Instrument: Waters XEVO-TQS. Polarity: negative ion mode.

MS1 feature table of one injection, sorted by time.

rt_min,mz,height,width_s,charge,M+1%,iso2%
0.20,728.616,1.2e6,12,-,-,-
0.24,195.221,8.6e5,29,-,-,-
0.27,190.803,2.7e6,16,-,-,-
0.27,191.251,1.3e6,8,-,-,-
0.27,254.901,1.2e6,18,-,-,-
0.27,96.794,1.2e6,18,-,-,-
0.27,96.730,1.1e6,16,-,-,-
0.27,79.119,8.9e5,10,-,-,-
0.27,96.666,7.9e5,33,-,-,-
0.31,162.883,3.7e6,16,-,-,-
0.31,297.226,2.3e6,14,-,-,-
0.31,191.187,2.1e6,20,-,-,-
0.31,163.075,2.0e6,10,-,-,-
0.31,95.129,1.9e6,10,-,-,-
0.31,113.125,1.3e6,14,-,-,-
0.34,146.553,1.6e6,14,-,-,-
0.34,97.178,1.5e6,22,-,-,-
0.34,254.773,1.1e6,24,-,-,-
0.37,325.463,1.9e6,16,-,-,-
0.37,283.395,7.5e5,14,-,-,-
0.41,296.906,1.0e6,27,-,-,-
0.41,325.655,7.3e5,18,-,-,-
0.44,325.591,1.7e6,12,-,-,-
0.44,339.549,8.5e5,18,-,-,-
0.44,233.002,8.1e5,31,-,-,-
0.48,339.293,1.7e6,22,-,-,-
0.48,282.947,1.1e6,18,-,-,-
0.48,283.075,5.7e5,8,-,-,-
0.51,325.399,3.1e6,8,-,-,-
0.51,254.965,1.8e6,8,-,-,-
0.51,311.440,1.5e6,16,-,-,-
0.51,172.937,7.5e5,24,-,-,-
0.51,297.418,7.3e5,16,-,-,-
0.51,255.541,7.3e5,37,-,-,-
0.54,311.056,2.0e6,8,-,-,-
0.54,60.546,1.2e6,37,-,-,-
0.54,172.873,9.6e5,20,-,-,-
0.58,339.229,1.6e6,33,-,-,-
0.58,255.093,1.3e6,10,-,-,-
0.58,78.926,7.3e5,10,-,-,-
0.61,310.864,1.4e6,20,-,-,-
0.61,179.148,9.2e5,12,-,-,-
0.61,297.034,6.9e5,16,-,-,-
0.65,96.602,1.1e6,22,-,-,-
0.65,172.616,1.0e6,14,-,-,-
0.65,232.938,7.8e5,10,-,-,-
0.68,219.106,1.2e6,16,-,-,-
0.68,78.798,5.7e5,14,-,-,-
0.71,255.157,1.3e6,22,-,-,-
0.71,339.485,1.2e6,18,-,-,-
0.71,255.477,6.4e5,39,-,-,-
0.75,311.568,8.3e5,31,-,-,-
0.78,338.973,1.6e6,16,-,-,-
0.78,178.956,8.6e5,27,-,-,-
0.82,61.186,1.6e6,16,-,-,-
0.82,325.591,1.5e6,14,-,-,-
0.85,296.970,1.2e6,22,-,-,-
0.85,297.290,9.3e5,8,-,-,-
0.88,339.037,2.0e6,14,-,-,-
0.88,191.059,1.2e6,24,-,-,-
0.88,339.613,1.0e6,20,-,-,-
0.88,183.311,7.1e5,18,-,-,-
0.88,338.717,6.9e5,14,-,-,-
0.88,325.719,5.4e5,18,-,-,-
0.92,283.203,1.2e6,16,-,-,-
0.92,113.125,1.1e6,14,-,-,-
0.92,283.075,8.8e5,47,-,-,-
0.99,311.248,2.3e6,12,-,-,-
0.99,61.251,6.2e5,14,-,-,-
0.99,232.809,5.8e5,12,-,-,-
1.02,194.645,1.5e6,10,-,-,-
1.05,283.331,1.3e6,27,-,-,-
1.05,178.892,9.1e5,14,-,-,-
1.05,60.610,8.8e5,14,-,-,-
1.05,255.285,8.4e5,16,-,-,-
1.05,112.676,7.5e5,29,-,-,-
1.05,112.612,6.6e5,24,-,-,-
1.09,324.630,9.0e5,35,-,-,-
1.09,338.653,6.0e5,20,-,-,-
1.09,162.947,5.1e5,18,-,-,-
1.12,96.986,8.1e5,20,-,-,-
1.12,60.482,7.2e5,22,-,-,-
1.12,326.487,6.8e5,18,-,-,-
1.12,112.548,6.1e5,27,-,-,-
1.12,254.709,5.5e5,20,-,-,-
1.16,339.421,1.9e6,39,-,-,-
1.16,283.011,1.5e6,24,-,-,-
1.16,255.093,1.4e6,20,-,-,-
1.16,658.963,5.5e5,27,-,-,-
1.19,194.837,1.5e6,8,-,-,-
1.19,112.804,1.0e6,47,-,-,-
1.19,283.459,9.9e5,16,-,-,-
1.22,182.606,1.4e6,59,-,-,-
1.22,94.489,1.3e6,41,-,-,-
1.22,95.257,1.2e6,22,-,-,-
1.26,96.922,1.3e6,31,-,-,-
1.26,183.246,1.2e6,59,-,-,-
1.26,208.092,1.0e6,27,-,-,-
1.29,297.226,1.4e6,10,-,-,-
1.29,254.837,1.2e6,51,-,-,-
1.29,233.130,8.7e5,27,-,-,-
1.33,182.670,2.2e6,33,-,-,-
1.33,183.182,1.5e6,57,-,-,-
1.33,339.229,1.4e6,31,-,-,-
1.33,339.357,1.2e6,45,-,-,-
1.33,749.614,6.0e5,18,-,-,-
1.36,96.730,1.7e6,16,-,-,-
1.39,113.253,1.0e6,18,-,-,-
1.39,190.675,7.5e5,16,-,-,-
1.39,183.311,7.2e5,20,-,-,-
1.43,227.623,3.8e6,8,-,-,-
1.43,227.815,3.1e6,8,-,-,-
1.43,182.542,1.1e6,24,-,-,-
1.43,195.029,9.2e5,31,-,-,-
1.43,296.841,8.5e5,12,-,-,-
1.46,113.061,1.2e6,43,-,-,-
1.50,182.990,1.9e6,20,-,-,-
1.50,183.118,1.5e6,35,-,-,-
1.50,112.740,1.3e6,63,-,-,-
1.50,228.967,9.4e5,22,-,-,-
1.50,312.913,7.8e5,16,-,-,-
1.53,182.798,2.0e6,55,-,-,-
1.56,339.293,2.1e6,14,-,-,-
1.56,123.755,9.9e5,12,-,-,-
1.56,311.504,8.9e5,10,-,-,-
1.56,296.777,8.7e5,12,-,-,-
1.56,191.123,7.8e5,16,-,-,-
1.56,208.284,7.7e5,12,-,-,-
1.60,224.997,1.5e6,16,-,-,-
1.60,225.125,9.5e5,12,-,-,-
1.63,339.485,1.7e6,14,-,-,-
1.63,296.906,1.4e6,12,-,-,-
1.63,255.029,1.2e6,22,-,-,-
1.63,147.322,9.9e5,18,-,-,-
1.67,310.864,2.0e6,33,-,-,-
1.67,96.986,8.9e5,8,-,-,-
1.67,191.059,5.7e5,16,-,-,-
1.70,182.862,2.7e6,22,-,-,-
1.70,147.514,2.3e6,16,-,-,-
1.70,230.056,1.9e6,14,-,-,-
1.70,227.431,1.9e6,14,-,-,-
1.70,147.962,1.9e6,29,-,-,-
1.70,148.154,1.6e6,24,-,-,-
1.70,229.160,1.6e6,12,-,-,-
1.70,229.800,1.5e6,10,-,-,-
1.70,147.578,1.2e6,37,-,-,-
1.70,112.868,1.1e6,33,-,-,-
1.70,229.608,9.5e5,18,-,-,-
1.70,60.738,9.3e5,45,-,-,-
1.70,112.804,8.0e5,29,-,-,-
1.70,183.118,7.3e5,22,-,-,-
1.73,227.943,6.3e6,20,-,-,-
1.73,227.879,6.2e6,18,-,-,-
1.73,227.623,5.1e6,14,-,-,-
1.73,227.559,4.7e6,10,-,-,-
1.73,227.751,4.5e6,18,-,-,-
1.73,228.199,4.0e6,12,-,-,-
1.73,227.495,2.9e6,16,-,-,-
1.73,147.834,2.2e6,22,-,-,-
1.73,229.864,1.8e6,14,-,-,-
1.73,148.026,1.8e6,24,-,-,-
1.73,147.898,1.7e6,22,-,-,-
1.73,147.770,1.6e6,51,-,-,-
1.73,148.282,1.4e6,53,-,-,-
1.73,148.218,1.4e6,35,-,-,-
1.73,283.139,1.1e6,57,-,-,-
1.73,379.247,8.2e5,8,-,-,-
1.77,227.687,5.4e6,14,-,-,-
1.77,228.007,5.4e6,27,-,-,-
1.77,227.815,5.3e6,22,-,-,-
1.77,228.135,5.1e6,14,-,-,-
1.77,228.263,4.3e6,20,-,-,-
1.77,228.391,2.0e6,16,-,-,-
1.77,183.054,1.6e6,37,-,-,-
1.77,228.903,1.6e6,51,-,-,-
1.77,230.248,1.5e6,20,-,-,-
1.77,297.098,1.5e6,43,-,-,-
1.77,297.162,9.7e5,37,-,-,-
1.80,228.071,5.0e6,22,-,-,-
1.80,228.327,2.2e6,24,-,-,-
1.80,228.455,9.9e5,12,-,-,-
1.80,123.819,7.3e5,18,-,-,-
1.84,148.090,1.6e6,20,-,-,-
1.84,311.440,1.6e6,33,-,-,-
1.84,147.706,1.1e6,20,-,-,-
1.84,282.947,1.0e6,43,-,-,-
1.84,339.549,8.5e5,18,-,-,-
1.87,325.399,2.1e6,55,-,-,-
1.87,182.926,1.7e6,45,-,-,-
1.87,95.257,1.6e6,24,-,-,-
1.87,296.970,1.3e6,43,-,-,-
1.87,207.324,1.3e6,29,-,-,-
1.87,228.583,1.2e6,18,-,-,-
1.87,228.711,1.1e6,35,-,-,-
1.87,60.546,1.1e6,49,-,-,-
1.87,229.032,9.8e5,12,-,-,-
1.87,297.034,9.8e5,27,-,-,-
1.87,113.189,8.9e5,24,-,-,-
1.87,324.630,6.9e5,18,-,-,-
1.90,112.997,1.1e6,35,-,-,-
1.90,61.186,1.0e6,31,-,-,-
1.90,776.694,8.9e5,12,-,-,-
1.90,172.488,6.9e5,18,-,-,-
1.94,169.351,3.1e6,31,-,-,-
1.94,206.619,1.7e6,16,-,-,-
1.94,206.684,1.5e6,27,-,-,-
1.94,207.132,1.5e6,35,-,-,-
1.94,228.775,1.4e6,27,-,-,-
1.94,112.932,1.4e6,14,-,-,-
1.94,283.395,1.3e6,43,-,-,-
1.94,207.836,1.3e6,35,-,-,-
1.94,326.039,7.9e5,22,-,-,-
1.94,338.781,7.4e5,12,-,-,-
1.97,168.838,8.6e6,27,-,-,-
1.97,168.518,6.4e6,24,-,-,-
1.97,212.959,3.7e6,27,-,-,-
1.97,213.087,3.2e6,24,-,-,-
1.97,213.279,2.2e6,14,-,-,-
1.97,169.415,1.8e6,24,-,-,-
1.97,207.260,1.3e6,16,-,-,-
1.97,233.066,1.3e6,10,-,-,-
1.97,325.591,1.0e6,16,-,-,-
1.97,95.321,8.2e5,27,-,-,-
1.97,124.075,6.9e5,22,-,-,-
2.01,169.158,9.9e6,16,-,-,-
2.01,168.966,8.5e6,20,-,-,-
2.01,169.094,7.1e6,22,-,-,-
2.01,169.030,6.6e6,31,-,-,-
2.01,168.454,5.0e6,31,-,-,-
2.01,213.215,2.7e6,20,-,-,-
2.01,212.767,2.6e6,37,-,-,-
2.01,213.151,2.6e6,16,-,-,-
2.01,208.028,1.3e6,12,-,-,-
2.04,168.902,8.5e6,20,-,-,-
2.04,168.646,8.4e6,27,-,-,-
2.04,168.710,6.6e6,31,-,-,-
2.04,168.582,6.2e6,33,-,-,-
2.04,169.287,4.8e6,22,-,-,-
2.04,212.831,2.7e6,22,-,-,-
2.04,212.895,2.7e6,24,-,-,-
2.04,168.390,2.4e6,16,-,-,-
2.04,134.770,1.7e6,45,-,-,-
2.04,228.391,1.6e6,31,-,-,-
2.04,207.068,1.4e6,27,-,-,-
2.04,213.343,1.2e6,12,-,-,-
2.04,207.964,1.2e6,35,-,-,-
2.07,169.222,6.6e6,22,-,-,-
2.07,206.748,2.0e6,22,-,-,-
2.07,206.940,2.0e6,31,-,-,-
2.07,60.738,1.7e6,10,-,-,-
2.07,207.196,1.6e6,12,-,-,-
2.07,207.004,1.3e6,35,-,-,-
2.07,206.812,1.2e6,37,-,-,-
2.07,256.502,9.0e5,12,-,-,-
2.07,233.002,7.5e5,18,-,-,-
2.11,168.774,7.1e6,27,-,-,-
2.11,212.511,2.2e6,27,-,-,-
2.11,95.193,2.2e6,37,-,-,-
2.11,162.755,1.4e6,35,-,-,-
2.11,132.657,1.4e6,35,-,-,-
2.11,61.058,1.2e6,77,-,-,-
2.11,283.523,8.8e5,20,-,-,-
2.11,205.531,8.8e5,31,-,-,-
2.14,212.703,2.4e6,31,-,-,-
2.14,254.837,2.0e6,14,-,-,-
2.14,132.593,1.9e6,18,-,-,-
2.14,132.465,1.3e6,22,-,-,-
2.14,283.267,1.2e6,51,-,-,-
2.14,205.915,1.1e6,22,-,-,-
2.18,212.639,1.9e6,45,-,-,-
2.18,310.800,1.8e6,12,-,-,-
2.18,338.973,1.4e6,35,-,-,-
2.18,132.977,1.3e6,49,-,-,-
2.18,225.061,1.2e6,12,-,-,-
2.18,212.447,1.2e6,35,-,-,-
2.21,213.023,3.2e6,20,-,-,-
2.21,60.994,1.9e6,14,-,-,-
2.21,226.982,1.9e6,18,-,-,-
2.21,338.909,1.6e6,20,-,-,-
2.24,123.947,1.8e6,65,-,-,-
2.24,60.802,1.7e6,47,-,-,-
2.24,134.706,1.6e6,57,-,-,-
2.24,283.075,1.3e6,24,-,-,-
2.24,339.165,1.3e6,12,-,-,-
2.24,132.913,1.3e6,35,-,-,-
2.24,283.203,1.2e6,51,-,-,-
2.24,208.092,1.1e6,31,-,-,-
2.24,228.647,9.0e5,16,-,-,-
2.24,229.096,8.8e5,39,-,-,-
2.28,212.575,2.1e6,39,-,-,-
2.28,310.928,1.6e6,75,-,-,-
2.28,178.956,1.4e6,12,-,-,-
2.28,182.606,1.4e6,8,-,-,-
2.31,134.450,2.1e6,16,-,-,-
2.31,134.642,2.0e6,29,-,-,-
2.31,205.595,1.8e6,14,-,-,-
2.31,182.990,1.7e6,22,-,-,-
2.31,134.514,1.6e6,47,-,-,-
2.31,296.906,1.4e6,53,-,-,-
2.31,124.075,1.4e6,35,-,-,-
2.31,215.840,1.0e6,14,-,-,-
2.31,224.997,9.8e5,18,-,-,-
2.35,134.578,2.2e6,24,-,-,-
2.35,283.011,1.3e6,55,-,-,-
2.35,132.529,1.2e6,20,-,-,-
2.35,324.630,1.1e6,24,-,-,-
2.35,125.805,1.1e6,35,-,-,-
2.35,133.169,9.2e5,14,-,-,-
2.38,514.083,5.6e6,10,-,-,-
2.38,515.427,2.1e6,16,-,-,-
2.38,94.553,1.8e6,24,-,-,-
2.38,132.721,1.5e6,29,-,-,-
2.38,224.933,1.5e6,24,-,-,-
2.38,207.964,1.4e6,35,-,-,-
2.38,132.785,1.3e6,29,-,-,-
2.38,133.041,1.3e6,24,-,-,-
2.38,134.898,1.3e6,43,-,-,-
2.38,228.455,1.3e6,12,-,-,-
2.38,203.738,1.0e6,14,-,-,-
2.38,203.866,9.6e5,31,-,-,-
2.38,190.931,9.5e5,24,-,-,-
2.38,283.331,9.4e5,20,-,-,-
2.38,254.773,8.1e5,20,-,-,-
2.41,283.523,1.6e6,16,-,-,-
2.41,282.819,1.3e6,29,-,-,-
2.41,232.681,1.1e6,22,-,-,-
2.41,206.043,1.1e6,27,-,-,-
2.41,207.644,9.2e5,22,-,-,-
2.45,310.992,2.2e6,27,-,-,-
2.45,297.290,1.9e6,27,-,-,-
2.45,296.841,1.6e6,33,-,-,-
2.45,305.037,1.5e6,22,-,-,-
2.45,223.717,1.4e6,18,-,-,-
2.45,296.777,1.2e6,12,-,-,-
2.45,190.739,1.1e6,16,-,-,-
2.45,179.020,9.5e5,16,-,-,-
2.45,297.034,8.9e5,12,-,-,-
2.48,207.836,1.4e6,18,-,-,-
2.48,254.709,1.3e6,18,-,-,-
2.48,197.014,9.9e5,24,-,-,-
2.48,125.933,8.9e5,14,-,-,-
2.48,208.220,8.5e5,27,-,-,-
2.48,228.519,8.2e5,20,-,-,-
2.51,134.834,1.7e6,51,-,-,-
2.51,227.495,1.6e6,22,-,-,-
2.51,135.090,1.4e6,37,-,-,-
2.51,60.610,1.1e6,12,-,-,-
2.51,203.802,1.1e6,14,-,-,-
2.51,312.593,1.0e6,14,-,-,-
2.51,123.691,1.0e6,20,-,-,-
2.51,325.527,8.8e5,18,-,-,-
2.55,94.809,2.2e6,29,-,-,-
2.55,207.772,2.0e6,8,-,-,-
2.55,125.997,1.4e6,16,-,-,-
2.55,134.962,1.2e6,24,-,-,-
2.55,124.011,1.2e6,53,-,-,-
2.58,61.507,4.6e6,22,-,-,-
2.58,132.849,1.4e6,39,-,-,-
2.62,339.485,2.3e6,12,-,-,-
2.62,205.851,1.4e6,27,-,-,-
2.62,135.859,1.0e6,39,-,-,-
2.62,125.612,8.9e5,16,-,-,-
2.65,339.357,1.6e6,29,-,-,-
2.65,339.293,1.4e6,27,-,-,-
2.65,255.413,1.3e6,35,-,-,-
2.65,178.636,1.2e6,29,-,-,-
2.65,255.029,1.1e6,31,-,-,-
2.65,669.078,8.1e5,10,-,-,-
2.68,147.258,2.7e6,27,-,-,-
2.68,124.139,1.5e6,29,-,-,-
2.68,135.026,1.3e6,53,-,-,-
2.68,134.642,1.1e6,12,-,-,-
2.68,215.969,7.8e5,10,-,-,-
2.72,255.285,1.9e6,45,-,-,-
2.72,311.504,9.4e5,12,-,-,-
2.75,95.065,2.5e6,10,-,-,-
2.75,206.748,7.2e5,18,-,-,-
2.79,283.075,1.5e6,41,-,-,-
2.79,296.970,1.2e6,33,-,-,-
2.79,94.425,1.1e6,20,-,-,-
2.79,840.520,9.9e5,18,-,-,-
2.79,214.816,9.5e5,14,-,-,-
2.82,218.786,6.0e6,8,-,-,-
2.82,218.850,4.8e6,12,-,-,-
2.82,218.978,4.5e6,10,-,-,-
2.82,218.914,4.2e6,14,-,-,-
2.82,219.170,4.2e6,10,-,-,-
2.82,218.658,3.9e6,14,-,-,-
2.82,196.822,3.9e6,8,-,-,-
2.82,219.042,3.9e6,10,-,-,-
2.82,197.014,3.8e6,10,-,-,-
2.82,219.106,3.8e6,14,-,-,-
2.82,196.758,3.7e6,10,-,-,-
2.82,196.886,3.2e6,12,-,-,-
2.82,197.142,3.1e6,12,-,-,-
2.82,196.950,3.1e6,12,-,-,-
2.82,196.502,2.8e6,8,-,-,-
2.82,263.033,2.8e6,6,-,-,-
2.82,263.097,2.7e6,14,-,-,-
2.82,218.594,2.4e6,16,-,-,-
